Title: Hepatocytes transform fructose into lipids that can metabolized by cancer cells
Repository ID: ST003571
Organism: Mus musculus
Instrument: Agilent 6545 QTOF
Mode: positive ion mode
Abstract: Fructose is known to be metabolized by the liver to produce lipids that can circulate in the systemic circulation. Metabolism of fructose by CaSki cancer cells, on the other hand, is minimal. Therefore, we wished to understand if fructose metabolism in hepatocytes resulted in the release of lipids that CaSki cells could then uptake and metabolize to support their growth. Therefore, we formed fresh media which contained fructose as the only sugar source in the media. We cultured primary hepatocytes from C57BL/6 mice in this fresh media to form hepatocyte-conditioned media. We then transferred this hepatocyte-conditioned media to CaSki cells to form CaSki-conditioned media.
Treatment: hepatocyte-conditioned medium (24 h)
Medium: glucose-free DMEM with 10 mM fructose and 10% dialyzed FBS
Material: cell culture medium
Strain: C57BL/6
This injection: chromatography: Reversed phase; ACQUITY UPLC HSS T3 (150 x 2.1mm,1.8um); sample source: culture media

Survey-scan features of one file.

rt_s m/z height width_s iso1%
40 848.5 3.8e2 10 -
40 1518.6 2.9e2 5 -
40 804.5 3.6e2 8 -
42 716.4 3.4e2 7 -
42 529.4 4.1e2 7 -
43 880.8 4.3e2 8 -
43 487.4 3.8e2 7 -
43 242.9 3.4e2 6 -
43 1254.7 3.4e2 3 -
44 566.8 3.8e2 7 -
45 390.9 3.9e2 25 -
45 1672.6 3.4e2 6 -
47 588.8 3.0e2 5 -
49 529.4 4.1e2 6 -
50 566.8 3.2e2 6 -
51 848.5 3.3e2 12 -
57 412.9 3.7e2 18 -
58 588.8 3.5e2 7 -
58 487.4 3.9e2 15 -
59 566.8 3.3e2 5 -
60 280.3 3.7e2 4 -
60 760.5 3.4e2 4 -
60 880.8 3.2e2 6 -
61 588.8 3.7e2 12 -
61 1342.7 2.8e2 6 -
67 804.5 4.6e2 19 -
67 1452.7 2.8e2 13 -
67 529.4 3.2e2 10 -
69 242.9 4.7e2 27 -
70 610.8 2.7e2 4 -
70 280.3 3.7e2 10 -
70 880.8 3.0e2 6 -
71 1254.7 3.0e2 8 -
77 1100.3 3.4e2 3 -
78 346.1 5.1e2 2 -
78 325.1 4.7e2 3 -
78 193.1 3.5e2 6 -
78 1347.2 3.6e2 4 -
79 716.4 3.3e2 12 -
79 241.2 3.3e2 5 -
